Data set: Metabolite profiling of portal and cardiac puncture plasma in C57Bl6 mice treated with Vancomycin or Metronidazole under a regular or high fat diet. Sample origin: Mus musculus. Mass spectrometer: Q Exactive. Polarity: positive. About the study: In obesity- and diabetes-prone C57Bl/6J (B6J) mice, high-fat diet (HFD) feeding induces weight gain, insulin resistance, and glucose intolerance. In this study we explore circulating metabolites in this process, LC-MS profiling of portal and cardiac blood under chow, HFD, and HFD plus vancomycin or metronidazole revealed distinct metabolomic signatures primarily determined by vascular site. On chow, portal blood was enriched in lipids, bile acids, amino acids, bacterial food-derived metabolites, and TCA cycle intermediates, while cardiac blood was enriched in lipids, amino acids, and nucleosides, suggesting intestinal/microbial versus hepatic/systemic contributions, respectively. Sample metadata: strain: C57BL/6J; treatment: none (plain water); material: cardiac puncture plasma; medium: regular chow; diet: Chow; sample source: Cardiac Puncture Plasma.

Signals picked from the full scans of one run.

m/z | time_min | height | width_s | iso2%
265.142 | 1.83 | 3.3e5 | 6 | -
371.180 | 1.83 | 3.3e5 | 3 | -
207.100 | 1.83 | 2.5e5 | 9 | -
522.220 | 1.83 | 2.5e5 | 4 | -
273.132 | 1.83 | 2.2e5 | 3 | -
378.282 | 1.84 | 2.5e6 | 4 | -
461.271 | 1.84 | 2.0e6 | 4 | -
387.189 | 1.84 | 1.5e6 | 2 | -
373.183 | 1.84 | 1.1e6 | 3 | -
208.168 | 1.84 | 1.1e6 | 3 | -
611.245 | 1.84 | 8.5e5 | 5 | -
131.533 | 1.84 | 6.8e5 | 6 | -
191.142 | 1.84 | 5.0e5 | 3 | -
78.802 | 1.84 | 4.6e5 | 3 | -
272.220 | 1.84 | 3.0e5 | 2 | -
448.251 | 1.84 | 2.4e5 | 5 | -
132.530 | 1.84 | 2.3e5 | 11 | -
464.215 | 1.84 | 1.9e5 | 2 | -
264.179 | 1.84 | 2.7e6 | 3 | -
313.199 | 1.84 | 1.5e6 | 7 | 71
331.209 | 1.84 | 6.4e5 | 3 | -
209.176 | 1.84 | 3.7e5 | 3 | -
143.069 | 1.84 | 2.6e5 | 4 | -
285.121 | 1.84 | 2.2e5 | 6 | -
277.141 | 1.84 | 2.1e5 | 3 | -
346.255 | 1.84 | 2.0e5 | 4 | -
196.125 | 1.84 | 2.0e5 | 7 | -
295.149 | 1.84 | 2.8e6 | 3 | -
288.179 | 1.84 | 1.1e6 | 5 | -
273.180 | 1.84 | 5.3e5 | 2 | -
211.168 | 1.84 | 3.5e5 | 4 | -
529.334 | 1.84 | 3.0e5 | 2 | -
392.370 | 1.84 | 2.6e5 | 2 | -
163.147 | 1.84 | 2.3e5 | 2 | -
286.984 | 1.84 | 2.2e5 | 3 | -
344.225 | 1.84 | 2.0e5 | 6 | -
275.175 | 1.85 | 1.4e6 | 2 | -
480.277 | 1.85 | 3.8e5 | 3 | -
73.264 | 1.85 | 3.7e5 | 2 | -
413.175 | 1.85 | 3.4e5 | 2 | -
409.223 | 1.85 | 2.0e5 | 2 | -
223.095 | 1.85 | 1.9e5 | 3 | -
231.158 | 1.85 | 1.4e6 | 4 | -
273.183 | 1.85 | 6.3e5 | 2 | -
359.167 | 1.85 | 5.7e5 | 4 | -
361.219 | 1.85 | 4.9e5 | 3 | -
480.210 | 1.85 | 2.8e5 | 4 | -
428.261 | 1.85 | 2.1e5 | 3 | -
665.240 | 1.85 | 1.9e5 | 2 | -
197.116 | 1.86 | 1.1e6 | 6 | -
151.111 | 1.86 | 3.8e5 | 3 | -
234.132 | 1.86 | 2.9e5 | 2 | -
311.123 | 1.86 | 2.1e5 | 2 | -
478.194 | 1.86 | 2.5e6 | 3 | -
188.127 | 1.86 | 2.2e6 | 3 | -
341.191 | 1.86 | 1.7e6 | 3 | -
153.090 | 1.86 | 1.7e6 | 9 | -
242.137 | 1.86 | 1.0e6 | 5 | -
394.204 | 1.86 | 5.5e5 | 3 | -
179.106 | 1.86 | 5.1e5 | 3 | -
129.054 | 1.86 | 4.1e5 | 2 | -
274.164 | 1.86 | 3.4e5 | 4 | -
494.189 | 1.86 | 3.3e5 | 6 | -
133.100 | 1.86 | 2.7e5 | 6 | -
420.220 | 1.86 | 2.0e5 | 2 | -
336.235 | 1.87 | 2.2e6 | 3 | -
364.266 | 1.87 | 5.9e5 | 3 | -
378.355 | 1.87 | 5.6e5 | 2 | -
317.193 | 1.87 | 4.8e5 | 3 | -
111.043 | 1.87 | 3.9e5 | 3 | -
109.064 | 1.87 | 3.0e5 | 6 | -
326.119 | 1.87 | 2.5e5 | 3 | -
101.059 | 1.87 | 2.1e5 | 2 | -
273.087 | 1.87 | 2.1e5 | 3 | -
160.076 | 1.87 | 1.9e5 | 9 | -
374.140 | 1.87 | 2.2e6 | 3 | -
304.209 | 1.87 | 1.5e6 | 3 | -
310.059 | 1.87 | 7.1e5 | 4 | -
442.202 | 1.87 | 3.3e5 | 2 | -
345.152 | 1.87 | 2.8e5 | 3 | -
627.240 | 1.87 | 2.5e5 | 4 | -
156.073 | 1.87 | 2.3e5 | 5 | -
429.281 | 1.87 | 2.0e5 | 2 | -
279.017 | 1.88 | 2.2e6 | 4 | -
364.339 | 1.88 | 1.2e6 | 2 | -
192.137 | 1.88 | 6.8e5 | 3 | -
163.074 | 1.88 | 4.7e5 | 8 | -
228.122 | 1.88 | 4.6e5 | 7 | -
304.173 | 1.88 | 3.4e5 | 2 | -
147.064 | 1.88 | 3.0e5 | 2 | -
356.130 | 1.88 | 2.8e5 | 2 | -
115.038 | 1.88 | 2.3e5 | 2 | -
265.998 | 1.88 | 2.2e5 | 3 | -
380.189 | 1.88 | 2.2e5 | 3 | -
244.153 | 1.88 | 1.3e6 | 4 | -
190.106 | 1.88 | 7.6e5 | 3 | -
333.297 | 1.88 | 5.6e5 | 2 | -
181.085 | 1.88 | 5.3e5 | 5 | -
282.028 | 1.88 | 5.1e5 | 3 | -
250.163 | 1.88 | 4.8e5 | 3 | -
205.121 | 1.88 | 3.2e5 | 3 | -
431.313 | 1.88 | 2.6e5 | 2 | -
223.975 | 1.88 | 2.3e5 | 3 | -
85.028 | 1.88 | 2.0e5 | 3 | -
197.080 | 1.88 | 2.0e5 | 4 | -
219.100 | 1.88 | 1.9e5 | 2 | -
155.069 | 1.88 | 2.2e6 | 5 | -
137.095 | 1.88 | 9.3e5 | 6 | -
354.334 | 1.88 | 7.6e5 | 3 | -
571.083 | 1.88 | 5.0e5 | 2 | -
237.991 | 1.88 | 4.2e5 | 3 | -
211.095 | 1.88 | 4.2e5 | 5 | -
375.143 | 1.88 | 4.0e5 | 2 | -
139.111 | 1.88 | 3.4e5 | 6 | -
174.083 | 1.88 | 2.6e5 | 5 | -
483.292 | 1.88 | 2.5e5 | 2 | -
93.069 | 1.88 | 2.1e5 | 3 | -
86.096 | 1.88 | 2.1e5 | 3 | -
353.321 | 1.88 | 2.0e5 | 2 | -
343.126 | 1.88 | 1.9e5 | 2 | -
228.230 | 1.88 | 1.9e5 | 2 | -
155.106 | 1.89 | 1.2e6 | 13 | -
350.324 | 1.89 | 9.7e5 | 3 | -
121.064 | 1.89 | 6.6e5 | 3 | -
595.251 | 1.89 | 6.4e5 | 3 | -
226.106 | 1.89 | 5.5e5 | 3 | -
224.090 | 1.89 | 4.8e5 | 4 | -
347.313 | 1.89 | 4.5e5 | 3 | -
191.163 | 1.89 | 4.0e5 | 2 | -
71.794 | 1.89 | 3.6e5 | 2 | -
642.258 | 1.89 | 3.5e5 | 10 | -
333.188 | 1.89 | 3.1e5 | 4 | -
220.059 | 1.89 | 3.0e5 | 3 | -
95.049 | 1.89 | 2.9e5 | 2 | -
573.098 | 1.89 | 2.6e5 | 2 | -
359.157 | 1.89 | 2.6e5 | 2 | -
309.166 | 1.89 | 2.5e5 | 3 | -
332.240 | 1.89 | 2.1e5 | 2 | -
221.077 | 1.89 | 1.9e5 | 2 | -
141.054 | 1.89 | 2.3e6 | 4 | -
256.116 | 1.89 | 8.3e5 | 3 | -
149.059 | 1.89 | 7.6e5 | 2 | -
243.194 | 1.89 | 6.0e5 | 4 | -
165.090 | 1.89 | 4.9e5 | 5 | -
501.303 | 1.89 | 4.8e5 | 3 | -
441.245 | 1.89 | 4.1e5 | 5 | -
440.309 | 1.89 | 3.9e5 | 2 | -
71.085 | 1.89 | 3.3e5 | 2 | -
427.229 | 1.89 | 2.7e5 | 2 | -
285.167 | 1.90 | 2.3e6 | 3 | 35
225.111 | 1.90 | 2.1e6 | 3 | -
158.153 | 1.90 | 1.8e6 | 2 | -
113.059 | 1.90 | 1.6e6 | 4 | -
325.116 | 1.90 | 1.1e6 | 5 | -
214.106 | 1.90 | 4.1e5 | 4 | -
599.245 | 1.90 | 3.8e5 | 3 | -
415.266 | 1.90 | 2.7e5 | 2 | -
118.086 | 1.90 | 2.7e5 | 2 | -
180.068 | 1.90 | 2.5e5 | 1 | -
336.308 | 1.90 | 2.1e6 | 2 | -
361.173 | 1.90 | 1.4e6 | 2 | -
319.282 | 1.90 | 1.1e6 | 2 | -
267.118 | 1.90 | 1.1e6 | 2 | -
352.318 | 1.90 | 8.7e5 | 2 | -
249.204 | 1.90 | 8.3e5 | 2 | -
358.146 | 1.90 | 6.6e5 | 3 | -
359.204 | 1.90 | 6.4e5 | 2 | -
261.204 | 1.90 | 5.2e5 | 3 | -
492.210 | 1.90 | 5.2e5 | 4 | -
445.240 | 1.90 | 4.4e5 | 3 | -
459.256 | 1.90 | 3.8e5 | 4 | -
347.204 | 1.90 | 3.7e5 | 4 | -
295.012 | 1.90 | 3.5e5 | 2 | -
431.225 | 1.90 | 3.5e5 | 3 | -
647.153 | 1.90 | 3.4e5 | 5 | -
473.271 | 1.90 | 2.8e5 | 3 | -
296.153 | 1.90 | 2.7e5 | 1 | -
448.230 | 1.90 | 2.3e5 | 3 | -
101.023 | 1.90 | 2.2e5 | 2 | -
160.077 | 1.90 | 2.2e5 | 2 | -
209.077 | 1.91 | 2.3e6 | 1 | -
232.153 | 1.91 | 2.0e6 | 2 | -
105.069 | 1.91 | 1.3e6 | 2 | -
631.271 | 1.91 | 1.2e6 | 2 | -
100.075 | 1.91 | 9.0e5 | 2 | -
260.148 | 1.91 | 8.5e5 | 3 | -
393.163 | 1.91 | 4.3e5 | 2 | -
97.064 | 1.91 | 4.0e5 | 3 | -
297.204 | 1.91 | 3.9e5 | 2 | -
373.219 | 1.91 | 3.6e5 | 3 | -
401.250 | 1.91 | 3.5e5 | 2 | -
345.142 | 1.91 | 3.1e5 | 3 | -
371.121 | 1.91 | 3.1e5 | 1 | -
345.225 | 1.91 | 2.4e5 | 1 | -
346.166 | 1.91 | 2.9e6 | 2 | -
95.085 | 1.91 | 2.1e6 | 2 | -
127.111 | 1.91 | 1.8e6 | 2 | -
414.171 | 1.91 | 1.6e6 | 2 | -
432.181 | 1.91 | 1.4e6 | 2 | -
313.160 | 1.91 | 1.2e6 | 2 | -
